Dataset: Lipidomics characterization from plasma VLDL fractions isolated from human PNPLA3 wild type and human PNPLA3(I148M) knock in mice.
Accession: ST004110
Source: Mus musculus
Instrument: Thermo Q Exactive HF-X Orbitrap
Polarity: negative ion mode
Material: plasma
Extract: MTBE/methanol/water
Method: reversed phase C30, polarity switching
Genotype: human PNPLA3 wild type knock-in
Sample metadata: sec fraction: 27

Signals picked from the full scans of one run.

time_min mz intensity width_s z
22.75 428.1017 2.2e5 11 -
22.75 332.9226 2.0e5 4 -
22.75 279.0099 1.8e5 6 -
22.75 294.0980 1.8e5 8 -
22.75 327.0929 1.7e5 9 -
22.75 341.1084 1.7e5 8 -
22.75 257.1258 1.7e5 13 -
22.75 733.7460 1.6e5 8 -
22.75 265.9509 1.5e5 6 -
22.75 429.1356 1.4e5 5 -
22.75 376.9044 1.4e5 8 -
22.75 334.8980 1.2e5 5 -
22.75 385.1347 1.2e5 11 -
22.75 559.4404 1.2e5 7 -
22.75 594.5924 1.1e5 12 -
22.75 290.1109 1.1e5 10 -
22.75 744.5991 1.0e5 11 -
22.75 469.9138 9.9e4 11 -
22.75 229.1309 9.4e4 5 -
22.75 384.1143 9.1e4 5 -
22.77 237.0760 3.0e5 9 -
22.77 701.5854 3.0e5 16 -
22.77 557.8347 2.8e5 7 -
22.77 300.0817 2.8e5 9 -
22.77 402.9854 2.4e5 8 -
22.77 414.1251 2.3e5 9 -
22.77 396.8917 2.3e5 6 -
22.77 253.0890 2.2e5 8 -
22.77 691.6986 2.0e5 12 1
22.77 308.9165 1.9e5 7 -
22.77 225.8971 1.9e5 13 -
22.77 362.9415 1.9e5 7 -
22.77 278.1110 1.7e5 25 -
22.77 435.8945 1.6e5 8 -
22.77 240.9290 1.5e5 6 -
22.77 426.4047 1.5e5 7 -
22.77 213.0991 1.5e5 12 -
22.77 470.9729 1.4e5 7 -
22.77 355.1244 1.4e5 5 -
22.77 375.1525 1.3e5 7 -
22.77 300.1318 1.2e5 9 -
22.77 507.8775 1.1e5 9 -
22.77 719.5874 1.0e5 22 -
22.77 239.0734 9.1e4 7 -
22.78 280.0903 3.3e5 9 -
22.78 747.7620 1.6e5 9 -
22.78 713.6218 1.6e5 28 -
22.78 763.7560 1.5e5 21 -
22.78 383.1189 1.4e5 5 -
22.78 315.1430 1.3e5 11 -
22.78 400.9101 1.3e5 10 -
22.78 622.6238 1.2e5 8 -
22.78 552.5450 1.1e5 11 -
22.78 525.4911 1.1e5 11 -
22.78 708.6977 9.4e4 11 -
22.78 387.1150 9.1e4 4 -
22.78 373.0987 8.5e4 9 -
22.78 497.4594 8.4e4 7 -
22.80 385.9396 2.5e5 15 -
22.80 735.7260 1.9e5 9 1
22.80 578.8699 1.4e5 12 -
22.80 524.5139 1.4e5 8 -
22.80 255.1098 1.3e5 11 -
22.80 317.9658 1.2e5 7 -
22.80 440.4198 1.2e5 54 -
22.80 664.6713 1.1e5 11 -
22.80 444.8918 1.1e5 11 -
22.80 553.5223 1.1e5 11 -
22.80 227.1153 1.1e5 5 -
22.80 789.8085 1.0e5 7 -
22.80 608.6086 8.5e4 4 -
22.80 542.8556 8.1e4 5 -
22.81 736.5864 1.5e5 21 -
22.81 1011.8725 1.1e5 5 -
22.81 341.1585 1.0e5 7 -
22.83 274.9767 1.0e5 19 -
22.83 375.1645 1.0e5 9 -
22.84 248.9396 3.2e5 11 -
22.84 249.0140 1.1e5 4 -
22.84 763.6054 9.8e4 15 -
22.86 403.0933 2.0e5 63 -
22.86 230.0418 7.5e4 6 -
22.87 269.1402 8.7e4 5 -
22.87 486.9526 8.3e4 12 -
22.89 668.6278 2.6e5 36 -
22.89 594.9646 1.1e5 13 -
22.90 836.8148 7.8e4 5 -
22.92 678.6863 8.5e4 16 -
22.93 224.9700 2.0e5 14 -
22.93 508.8944 1.2e5 22 -
22.93 466.9449 1.2e5 38 -
22.93 654.6117 7.8e4 6 -
22.95 253.1448 2.9e5 178 -
22.95 248.9452 2.5e5 26 -
22.95 357.0776 1.1e5 12 -
22.95 293.1028 7.5e4 7 -
22.96 557.8343 3.4e5 4 -
22.96 411.3852 2.4e5 10 -
22.96 224.9662 1.8e5 13 -
22.96 384.9494 1.4e5 73 -
22.96 403.1590 1.2e5 7 -
22.96 250.1599 9.1e4 13 -
22.96 1011.8737 8.8e4 5 -
22.96 237.0876 8.6e4 10 -
22.96 215.1281 8.4e4 11 -
22.98 201.1130 1.5e5 22 -
22.98 892.8783 1.2e5 13 -
22.98 356.9795 1.0e5 11 -
22.98 300.1318 8.6e4 8 -
22.98 400.1093 8.4e4 7 -
22.98 426.4046 7.5e4 3 -
22.99 276.1037 1.4e5 6 -
22.99 300.9764 1.2e5 22 -
22.99 556.8717 1.1e5 25 -
22.99 497.4401 1.0e5 15 -
22.99 470.9729 8.6e4 12 -
22.99 553.5029 8.5e4 5 -
22.99 229.9376 8.4e4 16 -
22.99 357.2280 8.0e4 17 -
22.99 227.0927 7.7e4 13 -
23.01 690.9559 2.2e5 33 -
23.01 429.3577 1.2e5 12 -
23.01 522.9109 9.1e4 35 -
23.02 248.9377 1.8e5 8 -
23.02 681.6404 1.5e5 29 -
23.02 626.5801 9.9e4 7 -
23.04 724.6902 2.2e5 68 -
23.04 248.8291 1.2e5 59 -
23.05 553.8401 1.5e5 8 -
23.05 262.1238 9.1e4 14 -
23.05 472.4074 7.2e4 10 2
23.06 598.5493 8.7e4 16 -
23.08 772.9593 2.4e5 26 -
23.08 625.5771 1.8e5 42 -
23.08 215.1650 8.4e4 11 -
23.08 362.8762 7.3e4 15 -
23.10 325.1846 1.7e5 105 -
23.10 346.8725 1.3e5 4 -
23.10 1029.8742 8.9e4 11 -
23.11 428.9638 2.4e5 26 -
23.11 586.8382 1.2e5 38 -
23.11 494.8528 8.7e4 6 -
23.11 394.9765 7.5e4 10 -
23.13 727.6019 7.4e4 8 -
23.14 779.7497 2.3e5 151 -
23.14 736.5862 1.1e5 8 -
23.14 358.0876 9.5e4 3 -
23.14 399.1505 8.7e4 7 -
23.14 301.5260 8.1e4 13 -
23.15 224.9666 1.8e5 18 -
23.15 544.9675 1.1e5 31 -
23.15 243.0604 8.9e4 20 -
23.15 572.8880 7.5e4 7 -
23.17 719.5879 1.2e5 10 -
23.17 221.1543 9.0e4 7 -
23.17 737.7038 8.8e4 20 -
23.17 733.7451 8.1e4 8 -
23.17 501.4418 7.6e4 5 -
23.19 212.9106 3.1e5 6 -
23.19 248.9412 3.0e5 5 -
23.19 248.9494 2.7e5 13 -
23.19 653.6089 1.7e5 130 1
23.20 500.9067 1.5e5 76 -
23.23 719.7301 1.1e5 22 -
23.23 584.8411 1.0e5 6 -
23.24 239.1294 1.1e5 10 -
23.24 365.1350 7.8e4 9 -
23.26 808.7843 1.6e5 18 -
23.26 710.6511 1.4e5 11 -
23.26 375.1642 9.9e4 29 -
23.26 765.7341 8.7e4 9 -
23.27 892.8788 1.1e5 11 -
23.27 744.5989 9.0e4 6 -
23.29 248.9385 1.4e5 8 -
23.29 225.8970 1.1e5 24 -
23.29 595.5687 7.5e4 6 -
23.30 836.8155 1.3e5 32 -
23.30 221.1543 1.0e5 5 -
23.30 429.3574 1.0e5 6 -
23.32 864.8467 1.3e5 41 -
23.32 426.9511 1.0e5 23 -
23.32 508.8942 9.3e4 19 -
23.32 854.9618 8.9e4 14 -
23.32 265.1477 7.5e4 7 -
23.32 372.1269 7.3e4 5 -
23.33 367.9073 1.0e5 12 -
23.35 470.9730 8.5e4 7 -
23.36 456.8980 1.2e5 36 -
23.36 506.8725 1.1e5 53 -
23.36 525.4712 1.1e5 45 -
23.36 737.7034 1.1e5 11 -
23.36 427.1564 1.1e5 22 -
23.36 249.1172 1.0e5 11 -
23.36 793.6300 1.0e5 27 -
23.38 498.7861 2.0e5 11 -
23.38 439.8892 1.0e5 9 -
23.38 472.9106 8.3e4 6 -
23.39 585.5352 1.0e5 37 -
23.39 494.9705 8.6e4 10 -
23.41 500.7856 1.6e5 5 -
23.41 352.8543 1.5e5 11 -
23.41 317.9658 9.9e4 32 -
23.41 333.9384 9.3e4 5 -
23.41 626.5809 7.7e4 6 -
23.42 472.9364 1.3e5 27 -
23.44 278.1110 1.4e5 7 -
23.44 681.6407 1.3e5 16 -
23.44 241.0946 9.3e4 9 -
23.45 736.5859 1.5e5 12 -
23.45 578.8701 9.9e4 6 -
23.45 719.5872 8.7e4 11 -
23.47 510.8823 9.1e4 12 -
23.47 264.9346 8.8e4 9 -
23.48 213.0991 8.0e4 12 -
23.50 276.1037 1.2e5 28 -
23.50 358.0869 1.1e5 63 -
23.50 344.0911 1.0e5 26 -
23.50 386.1302 9.1e4 12 -
23.50 485.1621 9.0e4 4 -
23.50 314.1092 8.9e4 17 -
23.51 835.8126 2.1e5 105 -
23.51 301.5236 8.9e4 18 -
23.53 243.0604 9.7e4 17 -
23.54 813.5992 3.3e5 141 -
23.54 679.6621 1.0e5 15 -
23.54 585.5354 9.8e4 11 -
23.54 219.0985 9.7e4 14 -
23.54 230.0415 9.6e4 35 -
23.54 791.7883 7.3e4 12 -
23.55 249.1165 9.3e4 4 -
23.55 501.4417 8.3e4 8 -
23.55 221.1543 7.4e4 13 -
23.55 598.5494 7.4e4 7 -
23.57 613.5670 1.0e5 39 -
23.57 542.8555 9.4e4 15 -
23.57 371.1689 8.4e4 4 -
23.57 460.8922 8.3e4 24 -
23.57 535.9353 7.7e4 11 -
23.57 385.1347 7.6e4 20 -
23.58 919.9064 1.2e5 35 -
23.58 331.1131 1.1e5 6 -
23.58 736.5854 9.6e4 6 -
23.58 651.6318 8.7e4 11 -
23.58 607.6049 8.5e4 16 -
23.58 663.6676 8.4e4 10 -
23.58 204.9700 8.2e4 14 -
23.60 249.0039 2.9e5 16 -
23.60 542.4865 1.6e5 52 -
23.60 250.9644 1.2e5 18 -
23.60 362.8762 1.1e5 33 -
23.60 552.5456 7.9e4 8 -
23.60 548.8834 7.8e4 4 -
23.63 248.9450 2.6e5 7 -
23.63 807.7811 2.1e5 59 -
23.63 244.1068 1.0e5 39 -
23.63 793.6295 9.9e4 6 -
23.63 258.1214 9.4e4 5 -
23.63 327.0929 8.6e4 7 -
23.63 494.9711 8.3e4 20 -
23.63 504.8776 8.0e4 11 -
23.64 236.9300 1.2e5 44 -
23.64 544.9674 1.1e5 25 -
23.66 439.8892 1.2e5 32 -
23.66 315.1425 1.0e5 7 -
23.66 496.4831 9.7e4 26 -
23.66 458.3924 9.7e4 20 -
23.67 891.8750 1.8e5 149 -
23.67 727.6008 1.3e5 6 -
23.67 262.9896 1.1e5 39 -
23.67 775.7922 1.0e5 7 -
23.69 677.6827 1.0e5 14 -
23.69 400.1089 9.3e4 25 -
23.70 710.6502 1.2e5 13 -
23.70 486.9522 1.1e5 11 -
23.70 506.8729 8.7e4 15 -
23.70 339.2008 7.4e4 4 -
23.72 249.0089 1.9e5 9 -
23.72 262.1238 1.2e5 26 -
23.73 500.7860 1.6e5 10 -
23.73 510.4978 7.9e4 10 -
23.75 892.8786 1.1e5 59 -
23.75 249.2189 9.8e4 11 -
23.75 485.1623 8.9e4 10 -
23.75 202.9180 8.8e4 21 -
23.76 468.4510 1.3e5 42 -
23.78 585.5352 1.2e5 36 -
23.78 246.1213 8.8e4 5 -
23.78 225.8971 8.6e4 10 -
23.79 457.3891 2.5e5 116 -
23.79 224.9681 1.8e5 24 -
23.80 301.5248 9.3e4 10 -
23.80 267.0106 9.1e4 5 -
23.80 522.9109 8.2e4 13 -
23.82 498.7855 2.1e5 8 -
23.82 947.9370 1.0e5 7 -
23.83 248.9407 3.4e5 16 -
23.83 557.5034 1.2e5 87 -
23.83 681.6413 1.2e5 49 -
23.83 399.9602 1.1e5 54 -
23.83 221.1544 1.0e5 14 -
23.85 278.1110 1.2e5 19 -
23.85 317.9658 1.2e5 31 -
23.85 249.1186 1.1e5 25 -
23.85 521.9151 1.1e5 39 -
23.86 751.7184 3.1e5 149 -
23.86 255.1097 8.4e4 10 -
23.88 250.9808 1.3e5 122 -
23.88 253.0891 1.1e5 17 -
23.88 378.9185 1.0e5 9 -
23.88 510.8824 9.9e4 20 -
23.88 297.1533 7.3e4 4 -
23.89 269.1400 1.2e5 45 -
23.89 588.8356 1.1e5 28 -
23.89 200.9191 1.1e5 27 -
23.89 314.1094 9.6e4 16 -
23.89 472.9111 9.5e4 10 -
23.89 427.1570 9.0e4 7 -
23.89 542.8557 8.4e4 10 -
23.89 357.2261 7.4e4 10 -
23.89 506.8725 7.2e4 14 -
23.91 814.6021 1.7e5 136 -
23.91 641.5977 8.6e4 15 -
23.92 300.9763 1.1e5 51 -
23.92 313.0467 1.1e5 34 -
23.92 593.5891 1.0e5 9 -
23.92 339.2008 7.7e4 5 -
23.94 248.9494 2.5e5 9 -
23.94 456.8984 1.2e5 33 -
23.94 383.3535 9.8e4 36 -
23.94 244.1068 9.3e4 39 -
23.94 239.1294 9.3e4 23 -
23.94 301.5288 7.6e4 9 -
23.95 390.8703 7.5e4 6 -
23.96 598.5490 9.9e4 18 -
23.96 250.9644 9.8e4 35 -
23.96 229.9375 9.1e4 16 -
23.96 496.4832 8.0e4 8 -
23.96 494.8534 7.9e4 8 -
23.96 1029.8741 7.3e4 7 -
23.98 362.8762 1.2e5 29 -
23.98 440.4195 1.1e5 23 -
23.98 213.0992 8.8e4 10 -
23.99 384.0840 1.2e5 10 -
23.99 231.0485 9.6e4 9 -
23.99 535.9347 9.3e4 4 -
24.01 229.9159 1.0e5 26 -
24.01 757.6488 8.4e4 7 -
24.02 525.4712 1.1e5 36 -
24.02 315.1427 8.8e4 6 -
24.04 329.1585 1.2e5 46 -
24.04 727.6500 9.5e4 6 -
24.04 237.0877 9.1e4 6 -
24.04 204.9701 7.8e4 17 -
24.04 947.9371 7.7e4 5 -
24.05 249.0037 3.2e5 23 -
24.05 486.9520 1.1e5 18 -
24.05 225.8970 9.6e4 19 -
24.05 333.9388 8.6e4 9 -
24.07 595.5688 1.0e5 23 -
24.07 331.1129 9.1e4 18 -
24.07 727.6007 8.2e4 12 -
24.07 697.6620 8.0e4 5 -
24.08 472.9363 1.3e5 44 -
24.08 247.0941 1.3e5 102 -
24.08 249.1498 1.3e5 44 -
24.08 264.9345 1.2e5 58 -
24.08 586.8381 1.1e5 63 -
24.08 249.2193 9.7e4 23 -
24.08 294.9537 8.6e4 30 -
24.08 462.3232 7.8e4 8 -
24.10 426.9511 1.1e5 37 -
24.10 613.5665 9.3e4 10 -
24.10 510.4981 9.0e4 19 -
24.10 584.8414 9.0e4 10 -
24.10 504.8764 7.9e4 7 -
24.10 508.8687 7.7e4 16 -
24.11 594.9640 1.3e5 34 -
24.11 426.9854 1.1e5 16 -
24.11 201.1131 1.1e5 19 -
24.11 394.9759 7.2e4 8 -
24.12 224.9690 1.8e5 14 -
24.12 472.9103 8.1e4 9 -
24.12 508.8942 7.8e4 16 -
24.14 243.0604 1.2e5 18 -
24.15 346.8724 1.3e5 12 -
24.15 514.9217 1.2e5 97 -
24.15 314.1091 1.1e5 50 -
24.15 250.1603 1.0e5 66 -
24.17 262.0751 2.0e5 10 -
24.17 736.5862 1.1e5 52 -
24.18 249.1183 1.0e5 76 -
24.18 286.1160 9.5e4 19 -
24.18 247.7947 8.6e4 24 -
24.20 248.9973 3.2e5 85 -
24.20 458.8949 1.3e5 90 -
24.20 230.0415 1.1e5 38 -
24.20 838.9489 9.9e4 45 -
24.20 400.1091 9.3e4 22 -
24.20 852.9643 9.2e4 11 -
24.20 439.8894 8.2e4 10 -
